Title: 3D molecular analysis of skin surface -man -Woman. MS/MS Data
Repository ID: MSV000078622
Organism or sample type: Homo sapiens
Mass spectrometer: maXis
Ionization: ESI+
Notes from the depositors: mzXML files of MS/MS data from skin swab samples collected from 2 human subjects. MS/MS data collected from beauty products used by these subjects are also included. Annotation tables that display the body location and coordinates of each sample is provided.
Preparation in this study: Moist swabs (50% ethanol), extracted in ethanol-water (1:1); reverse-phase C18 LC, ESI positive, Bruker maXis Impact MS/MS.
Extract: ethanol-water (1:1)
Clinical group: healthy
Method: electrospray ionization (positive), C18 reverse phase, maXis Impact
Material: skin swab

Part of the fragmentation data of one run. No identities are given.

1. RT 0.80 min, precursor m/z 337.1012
mz	relative abundance
337.1036	1.000
335.2032	0.303
319.1690	0.235
193.9967	0.222
331.2115	0.208
199.8592	0.177
273.9148	0.167
236.9958	0.131
210.0596	0.127
299.1950	0.118

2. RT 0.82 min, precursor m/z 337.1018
mz	relative abundance
337.1007	1.000
166.9949	0.262
179.1000	0.192
234.1187	0.188
335.2241	0.188
312.1925	0.153

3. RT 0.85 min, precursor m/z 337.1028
mz	relative abundance
337.0980	1.000
186.9623	0.211
335.1928	0.196
193.1220	0.163
323.2182	0.163
205.2330	0.158
225.1043	0.158
261.8529	0.043

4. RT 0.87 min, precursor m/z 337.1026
mz	relative abundance
337.1029	1.000
335.3860	0.226
294.0332	0.184
327.0800	0.176
233.1208	0.172
144.0650	0.161
149.8629	0.161
187.0630	0.157
300.7986	0.146
169.0952	0.142

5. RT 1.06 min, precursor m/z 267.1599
mz	relative abundance
267.1572	1.000
229.2202	0.384
120.9489	0.376
265.1307	0.368
210.9524	0.296
171.0914	0.280

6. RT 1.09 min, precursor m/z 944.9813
mz	relative abundance
598.3060	1.000
752.4001	0.740
688.8602	0.722
149.0576	0.703
656.7148	0.611
709.1403	0.574
854.1076	0.555
861.5811	0.537
752.7987	0.389
728.0112	0.278

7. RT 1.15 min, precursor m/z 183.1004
mz	relative abundance
141.9540	1.000
183.0968	0.486
159.9689	0.464
98.9657	0.428
97.9703	0.364
164.9691	0.357
134.9332	0.329
101.9460	0.322
115.9644	0.257
114.9561	0.250

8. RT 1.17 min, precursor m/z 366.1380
mz	relative abundance
366.1402	1.000
287.8539	0.219
124.1189	0.209
291.0097	0.204
339.1247	0.199
360.4408	0.168
269.2603	0.153
231.9731	0.087

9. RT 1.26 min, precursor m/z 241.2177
mz	relative abundance
239.1243	1.000
212.1565	0.545
221.1174	0.527
163.0724	0.373
239.2443	0.373
183.1742	0.354
208.0598	0.345
183.0880	0.336
239.0750	0.336

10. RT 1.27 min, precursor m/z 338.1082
mz	relative abundance
338.1079	1.000
272.9476	0.719
306.2983	0.719
255.1202	0.595
277.2160	0.550
294.1902	0.517
250.9537	0.416
297.1883	0.416
218.0766	0.382
280.9333	0.371

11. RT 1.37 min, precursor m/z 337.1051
mz	relative abundance
337.1036	1.000
237.8888	0.144
152.0614	0.141
301.0472	0.122
335.1821	0.122
257.2516	0.105
231.0045	0.099
205.0934	0.097
167.9171	0.086
121.0364	0.075

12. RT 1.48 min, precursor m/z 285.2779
mz	relative abundance
264.1735	1.000
283.1537	0.924
283.1759	0.803
265.2448	0.742
125.0944	0.697
251.9918	0.682
243.0955	0.652
155.1074	0.621
197.1896	0.621
247.2306	0.621

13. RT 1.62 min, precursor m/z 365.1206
mz	relative abundance
352.4337	1.000
206.0864	0.852
213.0649	0.815
252.0994	0.778
266.8720	0.722
321.0568	0.685
344.2316	0.685
205.0733	0.667
254.0721	0.667
266.0630	0.648

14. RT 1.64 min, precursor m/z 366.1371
mz	relative abundance
366.1363	1.000
94.0737	0.320
229.0183	0.309
234.0913	0.304
290.1486	0.276
301.1440	0.271
310.2158	0.271
246.3090	0.248
346.1808	0.248
349.1423	0.237

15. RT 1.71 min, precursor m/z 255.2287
mz	relative abundance
219.2079	1.000
123.1188	0.852
220.2125	0.797
111.0765	0.729
237.1216	0.729
171.1412	0.716
186.9974	0.689
102.1349	0.676
214.9573	0.635
234.9505	0.635

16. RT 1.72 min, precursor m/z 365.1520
mz	relative abundance
275.0624	1.000
183.0986	0.891
283.0219	0.782
83.1083	0.691
323.1570	0.672
341.9052	0.672
282.0115	0.636
340.1666	0.618
142.0294	0.600
277.8589	0.545

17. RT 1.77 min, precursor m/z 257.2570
mz	relative abundance
125.0988	1.000
255.1136	0.750
167.1388	0.733
212.8759	0.683
219.2006	0.650
132.0997	0.633
239.1549	0.583
211.0995	0.400
189.1265	0.350
128.1357	0.250

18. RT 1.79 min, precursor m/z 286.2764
mz	relative abundance
286.2723	1.000
213.1605	0.763
239.1301	0.750
139.1103	0.723
225.1367	0.631
271.2694	0.579
221.9615	0.539
194.0411	0.513
201.1924	0.513
267.2002	0.487

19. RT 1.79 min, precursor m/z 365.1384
mz	relative abundance
319.2153	1.000
277.2520	0.962
301.1537	0.906
220.8893	0.849
235.9368	0.849
186.9892	0.792
251.0952	0.736
97.9662	0.717
352.8855	0.717
323.2177	0.679

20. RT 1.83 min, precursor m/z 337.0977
mz	relative abundance
259.1896	1.000
290.7725	0.963
86.8771	0.796
137.1316	0.796
314.1507	0.796
162.1234	0.778
183.1338	0.778
317.0112	0.666
319.2335	0.629
288.0164	0.611

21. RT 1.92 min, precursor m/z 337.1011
mz	relative abundance
337.1036	1.000
226.1086	0.145
84.0491	0.140
190.9292	0.135
299.7843	0.127
333.7476	0.127
261.9429	0.117
269.9077	0.117
221.9736	0.111
243.0739	0.111

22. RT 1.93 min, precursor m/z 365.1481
mz	relative abundance
156.1727	1.000
160.9925	0.957
201.2011	0.957
131.0109	0.936
323.8696	0.936
158.9635	0.851
104.9929	0.830
170.0099	0.830
295.8583	0.830
247.9389	0.809

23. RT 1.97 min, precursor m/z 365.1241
mz	relative abundance
316.1717	1.000
174.0352	0.869
319.1373	0.820
323.0605	0.820
207.1190	0.787
348.3204	0.771
251.1363	0.754
301.2679	0.754
199.0555	0.688
152.1593	0.672

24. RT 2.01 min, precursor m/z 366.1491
mz	relative abundance
267.1615	1.000
338.9858	0.872
247.8981	0.745
331.1057	0.745
301.2266	0.702
338.8979	0.596
268.9668	0.277

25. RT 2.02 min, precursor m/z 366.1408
mz	relative abundance
366.1392	1.000
271.0796	0.383
139.9097	0.362
273.3158	0.341
220.8186	0.333
193.0334	0.305
276.8944	0.291
290.0296	0.284
204.8567	0.255
364.2108	0.248

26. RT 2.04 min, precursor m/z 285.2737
mz	relative abundance
206.2005	1.000
243.0582	0.965
283.1122	0.965
225.2324	0.896
187.1717	0.879
149.0110	0.828
97.0602	0.776
285.2768	0.759
139.1104	0.689
244.9423	0.655

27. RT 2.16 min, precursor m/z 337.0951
mz	relative abundance
293.1810	1.000
270.3033	0.776
242.8472	0.710
301.8622	0.592
241.1690	0.579
280.8762	0.566
316.9435	0.566
256.1477	0.552
291.0608	0.552
225.1040	0.500

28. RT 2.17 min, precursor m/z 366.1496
mz	relative abundance
309.0454	1.000
301.1469	0.979
299.1951	0.895
191.0005	0.875
233.0840	0.833
243.1016	0.812
361.1857	0.812
322.9923	0.771
343.1907	0.750
89.9329	0.729

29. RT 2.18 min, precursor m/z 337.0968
mz	relative abundance
178.0172	1.000
321.3062	1.000
273.1873	0.947
272.9867	0.875
285.2193	0.839
277.0698	0.768
295.0472	0.697
198.9094	0.643
322.1130	0.625
259.0356	0.607

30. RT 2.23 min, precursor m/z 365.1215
mz	relative abundance
151.8798	1.000
323.2183	0.900
298.8996	0.880
285.1324	0.860
301.1284	0.800
331.8054	0.720
251.9985	0.700
360.0373	0.700
201.7607	0.660
270.7162	0.620

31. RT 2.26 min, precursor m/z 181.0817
mz	relative abundance
181.0818	1.000
141.9581	0.542
96.1253	0.372
142.9633	0.341
155.0704	0.310
159.9637	0.310
97.9703	0.302
164.9410	0.302
113.9585	0.279
163.0752	0.225

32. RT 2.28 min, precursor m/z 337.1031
mz	relative abundance
337.1017	1.000
225.7464	0.148
282.0816	0.135
151.0124	0.132
147.1292	0.127
303.2297	0.127
295.1874	0.124
262.9810	0.119
225.1009	0.116
274.1125	0.116

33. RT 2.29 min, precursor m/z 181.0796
mz	relative abundance
141.9561	1.000
181.0832	0.391
105.0356	0.358
165.0584	0.324
101.9600	0.292
157.9761	0.285
139.9567	0.238
153.0641	0.238
97.9672	0.232
165.0916	0.232

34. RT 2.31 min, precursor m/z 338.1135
mz	relative abundance
338.1104	1.000
245.0794	0.757
225.1160	0.676
314.8493	0.662
173.9695	0.527
136.9311	0.487
322.1631	0.473
264.0538	0.405
295.1704	0.338
304.2913	0.081

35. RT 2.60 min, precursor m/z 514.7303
mz	relative abundance
443.8615	1.000
215.0862	0.981
255.1227	0.981
309.0952	0.981
474.6880	0.923
140.1479	0.865
295.1198	0.846
326.0516	0.846
496.6934	0.846
261.1001	0.827

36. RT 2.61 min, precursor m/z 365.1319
mz	relative abundance
365.1360	1.000
188.8642	0.150
160.0757	0.147
229.0455	0.141
341.1776	0.132
167.0620	0.111
224.2155	0.108
256.9453	0.108
363.2131	0.105
201.1026	0.102

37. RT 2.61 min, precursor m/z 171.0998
mz	relative abundance
169.0500	1.000
125.9889	0.469
171.0966	0.398
155.1053	0.345
150.0092	0.283
131.9331	0.239

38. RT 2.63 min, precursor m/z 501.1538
mz	relative abundance
501.1540	1.000
181.0470	0.430
308.0006	0.386
221.0081	0.377
299.1439	0.360
363.0421	0.324
261.1142	0.298
285.1760	0.272
197.0222	0.263
365.2032	0.246

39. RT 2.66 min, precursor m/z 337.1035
mz	relative abundance
337.1046	1.000
226.7706	0.339
191.0750	0.262
209.0889	0.246
326.8603	0.229
253.9833	0.219
122.1248	0.213
223.0930	0.175
177.9855	0.164
294.1764	0.153

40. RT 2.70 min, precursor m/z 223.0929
mz	relative abundance
223.0947	1.000
141.9561	0.247
167.0541	0.234
207.1421	0.234
139.0401	0.213
123.0703	0.196
101.0597	0.192
205.0078	0.192
142.9538	0.187
218.9888	0.187

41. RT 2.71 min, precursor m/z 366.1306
mz	relative abundance
363.6718	1.000
230.0706	0.950
252.0237	0.950
312.0834	0.850
216.1235	0.833
205.9836	0.817
287.0782	0.783
345.0669	0.783
287.2401	0.750
343.2354	0.717

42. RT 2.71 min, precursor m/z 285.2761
mz	relative abundance
283.1480	1.000
285.2755	0.578
221.0347	0.416
256.0525	0.394
247.0122	0.352
258.2484	0.345
271.0110	0.324
179.1292	0.296
201.0036	0.289
199.0275	0.282

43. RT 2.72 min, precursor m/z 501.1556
mz	relative abundance
501.1577	1.000
261.1030	0.363
463.2440	0.254
219.1037	0.230
297.2569	0.230
327.6598	0.226
137.0640	0.218
409.1428	0.202
411.0735	0.202
196.0567	0.194

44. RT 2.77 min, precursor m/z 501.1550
mz	relative abundance
501.1570	1.000
340.6846	0.165
396.8802	0.162
352.1721	0.145
301.1816	0.139
241.0284	0.136
357.0220	0.133
416.0763	0.133
498.1308	0.130
238.1158	0.127

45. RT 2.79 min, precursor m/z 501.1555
mz	relative abundance
501.1559	1.000
137.0593	0.202
215.9917	0.102
141.1035	0.096
338.0995	0.094
138.0911	0.092
305.0940	0.090
392.0810	0.089
498.6684	0.087
249.1155	0.085

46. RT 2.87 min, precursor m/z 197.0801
mz	relative abundance
197.0818	1.000
155.0764	0.373
163.0728	0.353
110.0658	0.268
154.9689	0.268
179.0715	0.268
195.1354	0.248
107.0836	0.235
139.0731	0.235
110.0116	0.229

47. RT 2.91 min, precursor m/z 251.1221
mz	relative abundance
251.1241	1.000
249.1099	0.282
118.0096	0.155
249.0731	0.155
107.0856	0.140
192.0504	0.130
115.9581	0.127
242.0976	0.120
184.0536	0.117
209.0804	0.117

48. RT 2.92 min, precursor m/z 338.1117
mz	relative abundance
319.3653	1.000
320.8538	0.980
182.0904	0.840
305.1952	0.840
248.1429	0.820
336.2433	0.700
111.0809	0.640
265.0610	0.600
319.0417	0.580
112.0353	0.560

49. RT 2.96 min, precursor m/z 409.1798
mz	relative abundance
409.1825	1.000
389.1034	0.262
375.9655	0.242
308.0913	0.167
124.0393	0.158
297.1333	0.154
336.1116	0.154
161.0254	0.150
387.1311	0.150
392.1837	0.150

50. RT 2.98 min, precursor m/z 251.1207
mz	relative abundance
251.1242	1.000
249.1024	0.212
203.0602	0.144
231.0920	0.120
115.9584	0.116
154.9984	0.109
161.1112	0.109
215.0450	0.105
113.0212	0.103
202.9610	0.103

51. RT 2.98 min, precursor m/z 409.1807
mz	relative abundance
409.1829	1.000
283.0722	0.251
277.1495	0.241
223.8844	0.216
327.1769	0.216
337.1085	0.211
158.8982	0.206
299.0714	0.196
394.1648	0.191
345.4254	0.181

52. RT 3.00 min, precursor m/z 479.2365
mz	relative abundance
251.1206	1.000
477.2228	0.834
181.0496	0.638
296.2247	0.638
297.1263	0.457
241.1383	0.449
301.1367	0.425
421.1503	0.425
290.9354	0.417
254.1418	0.409

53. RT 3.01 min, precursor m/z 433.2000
mz	relative abundance
433.1966	1.000
413.6761	0.394
186.0244	0.368
323.1105	0.368
339.0223	0.361
261.1092	0.316
347.1179	0.316
175.1028	0.310
330.9281	0.303
321.2492	0.290

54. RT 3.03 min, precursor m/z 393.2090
mz	relative abundance
393.2049	1.000
385.0936	0.295
283.1461	0.280
303.1747	0.280
337.1087	0.212
311.8373	0.202
224.0931	0.187
343.1138	0.187
330.1758	0.181
282.2593	0.176

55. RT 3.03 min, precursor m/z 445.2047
mz	relative abundance
265.1413	1.000
266.1458	0.276
248.1386	0.234
442.8929	0.203
389.2803	0.193
123.0419	0.190
161.1846	0.190
211.1122	0.190
250.0716	0.186
183.1204	0.176

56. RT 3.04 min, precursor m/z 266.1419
mz	relative abundance
249.1088	1.000
247.1367	0.564
244.0748	0.535
118.9043	0.525
111.0389	0.505
185.1325	0.485
144.0625	0.475
141.0682	0.455
119.0888	0.436
249.1545	0.436

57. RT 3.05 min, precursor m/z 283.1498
mz	relative abundance
283.1469	1.000
265.1479	0.240
281.1392	0.193
259.0728	0.170
113.0614	0.166
243.1546	0.126
251.0855	0.126
225.1101	0.124
122.0830	0.121
155.1050	0.119

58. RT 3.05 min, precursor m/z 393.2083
mz	relative abundance
393.2126	1.000
173.0441	0.347
314.1366	0.276
215.0596	0.251
116.9804	0.241
352.1871	0.231
251.0892	0.181
331.1673	0.176
235.0056	0.171
327.1590	0.171

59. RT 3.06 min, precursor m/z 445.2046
mz	relative abundance
265.1429	1.000
266.1508	0.242
248.1324	0.227
219.1242	0.158
106.9455	0.149
247.1264	0.143
185.1107	0.140
326.1985	0.140
147.0786	0.137
205.1303	0.137

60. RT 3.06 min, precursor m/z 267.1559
mz	relative abundance
267.1567	1.000
160.0519	0.681
95.0860	0.410
93.0705	0.389
265.1434	0.382
121.1020	0.354
155.0926	0.354
116.0573	0.340
109.0969	0.326
196.0873	0.326
